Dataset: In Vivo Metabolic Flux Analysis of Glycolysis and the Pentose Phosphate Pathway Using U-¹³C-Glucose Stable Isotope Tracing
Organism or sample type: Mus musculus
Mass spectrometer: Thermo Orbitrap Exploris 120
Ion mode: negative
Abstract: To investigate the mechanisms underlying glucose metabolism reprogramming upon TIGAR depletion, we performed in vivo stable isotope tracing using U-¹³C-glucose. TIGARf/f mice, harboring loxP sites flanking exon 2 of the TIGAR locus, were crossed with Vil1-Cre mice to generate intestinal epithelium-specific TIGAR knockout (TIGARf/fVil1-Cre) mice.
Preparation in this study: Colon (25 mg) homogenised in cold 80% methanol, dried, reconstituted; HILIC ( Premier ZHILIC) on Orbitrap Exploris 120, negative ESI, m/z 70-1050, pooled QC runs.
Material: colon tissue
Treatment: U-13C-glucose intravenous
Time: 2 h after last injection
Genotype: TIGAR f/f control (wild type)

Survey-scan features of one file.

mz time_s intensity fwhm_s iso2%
235.9737 294 7.7e6 13 -
216.8538 296 2.7e6 2 -
572.0800 297 1.1e7 2 12
116.9285 298 8.7e6 1 -
216.8538 298 3.9e6 6 -
235.9737 298 7.9e6 4 -
116.9286 301 1.2e7 4 -
194.9058 301 8.9e6 10 -
521.9986 303 2.5e6 3 31
215.0519 303 4.7e6 3 5
214.0486 303 8.1e7 3 1
313.9739 303 2.4e7 3 3
701.0778 303 9.8e6 2 6
116.9287 304 5.3e6 2 -
230.9969 305 3.5e6 2 4
158.9391 305 2.4e6 25 -
116.9286 306 1.1e7 4 -
194.9058 306 8.6e6 7 -
234.9758 308 5.5e6 28 -
235.9736 309 8.2e6 11 -
116.9286 309 1.1e7 2 -
216.8538 310 4.2e6 7 -
116.9285 311 8.5e6 1 -
362.9939 312 3.3e6 4 -
670.0781 312 2.6e6 3 15
361.9962 312 3.3e6 4 42
306.0765 313 1.9e8 3 6
406.0017 313 2.0e7 4 6
325.9908 313 1.3e7 4 4
272.0888 313 1.0e7 3 -
288.0660 313 5.0e6 3 7
309.0867 313 4.8e6 3 13
664.1175 313 4.3e6 3 12
254.0783 313 3.3e6 2 6
267.0722 313 3.9e6 4 -
216.8538 313 2.5e6 2 -
653.1395 313 1.2e7 2 14
191.0197 313 3.8e6 3 -
346.0557 314 3.7e7 3 5
445.9810 314 1.4e7 3 6
693.1188 314 2.9e6 2 14
116.9286 315 6.1e6 4 -
194.9059 316 6.8e6 4 -
78.9590 316 2.8e6 1 -
540.0539 317 1.5e7 3 10
662.1019 317 7.7e6 3 11
774.0944 318 3.7e6 2 14
78.9590 318 2.6e7 2 -
110.9853 318 1.2e7 2 -
196.8949 319 5.9e7 3 -
194.9004 319 3.0e6 3 -
210.9105 319 2.7e7 3 3
178.8843 319 2.0e7 2 -
191.0197 319 7.9e6 4 -
197.8950 319 6.9e6 3 -
288.8879 319 4.2e6 5 5
111.0088 319 3.5e6 4 -
211.9107 319 3.0e6 3 -
165.9601 319 2.5e6 1 -
146.0459 319 1.1e8 2 -
128.0354 319 2.7e7 2 10
147.0493 319 2.3e7 2 16
102.0561 319 1.7e7 2 -
183.9707 319 1.3e7 2 7
148.0526 319 1.2e7 2 2
100.9336 319 9.0e6 1 -
245.9712 319 4.5e6 2 14
273.0381 320 3.6e8 3 2
100.9336 320 6.2e6 1 -
103.0594 320 3.1e6 1 -
202.0788 320 3.6e6 4 -
547.0835 320 2.5e7 2 5
372.9632 321 1.5e8 2 2
370.9688 321 7.9e6 2 11
158.9391 321 2.9e6 7 -
132.0303 322 1.2e7 3 -
248.9689 322 3.5e6 5 10
88.0404 322 3.3e6 3 -
183.9707 322 2.5e6 2 -
133.0336 322 2.8e6 2 -
116.9286 324 8.2e6 1 -
323.0286 326 8.9e6 3 4
422.9539 326 4.3e6 2 6
259.0129 327 4.1e6 2 5
116.9286 327 1.0e7 1 -
174.0408 329 1.3e7 2 7
273.9661 329 5.9e6 2 6
116.9285 329 1.1e7 2 -
116.9286 330 1.2e7 2 -
194.9058 330 9.0e6 11 -
235.9737 330 7.4e6 8 -
234.9758 330 4.9e6 8 -
235.9737 331 7.3e6 5 -
78.9590 333 6.6e6 3 -
268.9372 333 4.0e6 2 14
174.0164 333 3.3e6 1 -
270.9317 333 7.6e7 2 4
117.0194 333 2.4e7 2 -
606.0743 333 2.1e7 2 -
171.0064 333 2.0e7 2 6
196.8949 333 1.6e7 3 -
273.9417 333 1.4e7 2 3
73.0295 333 1.2e7 2 -
608.0809 333 7.2e6 2 -
609.0843 333 6.7e6 2 -
271.9318 333 6.2e6 2 -
178.8842 333 5.2e6 2 -
343.0200 333 5.1e6 2 13
612.0943 333 4.8e6 2 18
611.0909 333 2.9e6 2 -
117.0194 334 2.4e7 2 -
118.0227 334 4.8e6 2 10
328.9372 334 3.4e6 2 5
174.0165 334 3.4e6 2 -
229.0119 334 2.9e6 2 3
216.9446 334 2.8e6 2 8
96.9696 334 2.8e6 1 -
180.9000 335 3.0e6 3 -
347.0397 335 2.0e7 2 6
268.9160 335 1.2e7 3 3
96.9696 335 4.0e6 2 -
271.9261 335 4.0e6 2 -
446.9650 335 3.5e6 2 8
382.5503 336 2.5e6 3 -
234.9758 337 4.7e6 2 -
235.9736 338 7.3e6 2 -
116.9286 339 9.7e6 2 -
235.9736 339 7.6e6 5 -
116.9285 340 1.1e7 2 -
333.0593 340 1.1e7 2 2
234.9758 340 4.9e6 5 -
116.9285 341 1.0e7 3 -
194.9058 341 1.1e7 8 -
243.0275 342 5.8e6 3 12
249.0476 342 2.5e6 2 -
216.8538 343 1.8e7 12 -
217.8539 343 4.2e6 12 -
342.9527 343 3.0e6 2 -
328.9372 343 2.6e6 1 7
296.8201 343 1.2e7 1 6
196.8949 343 6.5e7 7 3
178.8843 343 1.3e7 2 -
197.8950 343 7.5e6 7 2
133.0143 343 4.5e6 1 -
158.9254 343 4.1e6 1 -
194.9004 343 3.1e6 4 -
229.0119 344 3.0e6 2 10
447.8179 344 2.9e6 2 -
194.9465 344 1.7e7 3 -
388.0650 344 2.5e6 2 -
613.1399 344 2.5e6 2 -
96.9696 344 7.0e7 2 1
176.9360 344 4.1e7 3 2
133.0143 344 2.2e7 1 -
158.9254 344 7.9e6 1 -
414.8460 344 5.6e6 2 3
78.9590 345 4.1e7 4 -
115.0037 345 9.2e6 2 -
134.0176 345 5.3e6 2 12
426.0221 346 3.8e7 2 5
133.0143 346 2.8e7 2 -
115.0037 346 9.7e6 1 -
134.0176 346 5.3e6 1 -
178.8843 346 1.0e7 1 -
402.9949 346 5.6e6 2 5
235.9737 346 4.1e6 2 -
135.0210 346 2.4e6 5 -
565.0478 347 2.2e7 2 -
568.0578 347 1.0e7 2 -
115.0037 347 9.1e6 3 -
567.0544 347 8.7e6 2 -
571.0678 347 8.1e6 2 10
570.0645 347 3.6e6 2 -
210.0285 348 4.6e6 2 -
421.0644 348 2.7e6 2 -
241.0119 348 4.9e6 2 -
191.0197 348 2.6e6 3 -
78.9590 348 2.2e7 2 -
191.0198 348 2.6e6 3 -
216.8538 349 8.7e6 2 -
235.9737 349 5.2e6 2 -
176.9361 349 3.3e6 1 -
296.8201 349 1.1e7 2 6
96.9696 349 1.1e7 3 -
259.0224 349 2.4e6 3 17
358.9477 350 3.9e6 2 15
111.0088 351 2.9e6 4 -
133.0143 351 1.4e7 2 -
191.0197 351 7.3e6 4 10
134.0176 351 2.9e6 3 -
140.0118 351 1.1e7 1 -
133.0143 352 1.3e7 2 -
140.0118 352 9.8e6 3 1
116.9286 352 4.6e6 4 -
71.0139 352 4.5e6 2 -
78.9590 352 1.2e7 2 -
445.0531 352 7.6e6 2 3
115.0037 352 6.9e6 2 -
116.9286 353 5.5e6 1 -
116.9285 354 6.4e6 1 -
78.9590 354 5.0e6 2 -
116.9286 355 7.2e6 5 -
216.8538 356 1.6e7 5 -
235.9737 356 6.8e6 8 -
234.9758 356 4.0e6 5 -
217.8539 356 3.6e6 5 4
402.9949 356 1.1e7 2 5
362.0507 357 7.5e6 3 8
217.8541 358 2.9e6 2 -
85.0295 358 3.5e6 1 -
129.0194 359 3.8e6 2 -
116.9285 359 8.3e6 1 -
235.9736 359 6.7e6 2 -
234.9758 359 4.4e6 2 -
116.9286 360 8.5e6 2 -
116.9286 361 1.2e7 4 -
235.9737 361 6.9e6 11 -
234.9758 361 4.4e6 8 -
133.0143 361 7.4e6 2 -
115.0037 362 2.7e6 2 -
133.0143 363 8.8e6 3 -
115.0037 363 3.0e6 3 -
168.0431 363 6.5e6 6 1
78.9590 363 3.4e6 1 -
259.0224 363 2.6e6 5 -
116.9286 364 1.1e7 3 -
96.9601 364 3.3e6 1 -
96.9601 365 1.2e7 1 -
191.0197 365 4.1e6 3 -
96.9601 366 1.5e7 2 4
196.8854 366 3.7e6 2 -
217.8539 366 4.3e6 6 -
133.0143 368 3.8e6 1 -
196.8949 368 4.8e6 5 -
562.9059 369 8.3e6 5 -
116.9286 369 1.0e7 3 -
78.9590 369 8.6e6 3 -
184.9857 369 8.2e6 2 6
133.0143 369 5.9e6 2 -
201.0255 369 4.0e6 5 -
111.0088 369 3.1e6 2 -
96.9696 369 2.7e6 2 -
187.9957 369 2.6e6 2 -
505.9884 369 1.4e8 2 6
263.4753 369 9.9e6 3 -
134.0472 369 9.3e6 2 -
426.0221 369 9.1e6 3 5
191.0197 369 8.3e6 4 -
158.9391 369 6.1e6 4 3
516.9731 369 5.3e6 2 -
561.9081 369 4.3e6 5 -
392.9033 369 4.1e6 3 15
511.0052 369 3.5e6 2 7
510.0018 369 2.9e6 2 -
587.9789 369 1.2e7 3 11
527.9579 369 3.7e6 3 -
111.0088 370 3.0e6 1 -
280.9492 370 2.6e6 4 -
111.0088 371 2.5e6 2 -
78.9590 371 2.9e6 3 -
259.0224 372 6.8e6 3 2
358.9477 372 2.9e6 2 3
116.9286 372 8.3e6 2 -
194.9058 375 1.2e7 84 -
235.9736 375 5.9e6 5 -
116.9285 379 1.2e7 1 -
234.9758 380 4.4e6 12 -
116.9286 380 1.3e7 3 3
235.9736 380 6.7e6 9 -
191.0197 383 2.8e6 2 -
234.9758 384 3.7e6 1 -
191.0197 385 5.2e6 2 -
482.9613 386 4.1e6 4 6
539.8788 386 2.6e6 4 -
216.8538 387 2.2e7 27 -
217.8539 387 5.1e6 21 -
353.0044 388 8.2e6 3 2
234.9758 390 4.2e6 6 -
235.9736 390 6.5e6 9 -
116.9286 391 1.1e7 4 -
116.9286 392 9.8e6 1 -
196.8949 392 2.7e6 3 -
78.9590 392 2.4e6 4 -
116.9286 395 9.7e6 7 -
158.9391 397 3.2e6 29 5
191.0197 397 1.2e7 4 12
668.0630 397 6.8e6 5 18
111.0088 397 5.2e6 4 -
611.1445 397 1.5e7 3 14
304.0609 397 5.2e6 4 12
667.0644 397 5.1e6 5 -
305.0688 397 4.7e6 4 -
333.0286 397 2.5e6 4 -
579.0271 398 2.4e6 3 -
216.8538 400 1.6e7 18 -
116.9286 401 1.2e7 2 -
116.9285 401 1.2e7 2 -
116.9286 402 1.2e7 1 -
235.9737 403 6.8e6 9 -
234.9758 403 4.6e6 5 -
116.9285 405 1.3e7 4 -
234.9758 405 4.8e6 3 -
235.9736 406 7.3e6 3 -
116.9286 407 1.3e7 1 -
116.9285 409 1.4e7 2 -
116.9286 410 1.3e7 1 -
116.9285 411 1.4e7 2 -
234.9758 411 5.2e6 60 -
116.9286 412 1.2e7 1 -
116.9286 414 1.4e7 3 -
116.9286 416 1.4e7 2 -
235.9737 416 7.8e6 5 -
116.9286 417 1.4e7 1 -
116.9286 419 1.4e7 4 3
235.9736 420 7.5e6 20 -
216.8538 423 1.4e7 59 -
116.9286 424 1.3e7 4 -
116.9286 425 1.4e7 4 -
116.9285 431 1.3e7 2 -
116.9285 434 1.4e7 4 3
116.9286 436 1.4e7 1 -
116.9285 437 1.5e7 3 -
116.9286 441 1.4e7 3 -
235.9736 441 6.7e6 11 -
116.9286 444 1.5e7 5 -
116.9286 447 1.3e7 1 -
116.9286 449 1.3e7 1 -
116.9285 450 1.4e7 2 -
235.9736 450 6.3e6 13 -
116.9286 453 1.4e7 4 -
116.9285 456 1.4e7 4 -
116.9286 458 1.3e7 1 -
116.9285 459 1.3e7 4 3
116.9286 461 1.3e7 3 -
217.8539 461 2.7e6 17 -
116.9286 464 1.3e7 3 -
235.9736 466 5.7e6 3 -
116.9286 467 1.3e7 1 -
116.9286 467 1.3e7 3 -
234.9758 467 4.1e6 5 -
217.8539 467 2.6e6 2 -
116.9285 469 1.3e7 2 -
217.8539 470 2.5e6 2 -
116.9285 470 1.3e7 3 -
235.9736 470 5.6e6 8 -
217.8539 472 2.6e6 5 -
116.9285 473 1.3e7 2 -
216.8538 473 1.1e7 46 -
234.9758 475 4.0e6 5 -
116.9285 481 1.3e7 1 -
116.9285 485 1.3e7 5 -
116.9286 487 1.3e7 2 -
235.9737 487 4.4e6 20 -
116.9286 492 1.4e7 2 -
116.9286 494 1.3e7 1 -
116.9285 495 1.3e7 2 -
116.9286 496 1.4e7 3 -
116.9285 502 1.4e7 5 -
116.9286 507 1.3e7 3 -
116.9286 509 1.3e7 3 -
116.9286 511 1.3e7 5 -
116.9286 515 1.3e7 4 -
116.9285 519 1.3e7 3 -
116.9286 522 1.4e7 5 -
116.9285 528 1.3e7 3 -
116.9286 529 1.4e7 2 -
116.9286 533 1.4e7 6 -
294.8311 534 2.8e6 164 -
217.8539 534 2.6e6 18 -
134.8947 536 3.0e6 15 -
116.9286 539 1.4e7 1 -
116.9285 540 1.4e7 3 -
217.8539 540 2.9e6 6 -
116.9286 542 1.5e7 2 -
216.8537 545 1.2e7 19 -
217.8539 545 2.8e6 7 -
116.9286 547 1.4e7 1 -
116.9285 550 1.5e7 2 -
217.8539 550 2.6e6 1 -
116.9285 551 1.5e7 3 -
116.9286 556 1.5e7 1 -
217.8539 556 2.7e6 20 -
116.9286 557 1.5e7 3 -
116.9285 567 1.5e7 4 -
116.9286 567 1.5e7 3 -
116.9286 570 1.5e7 1 -
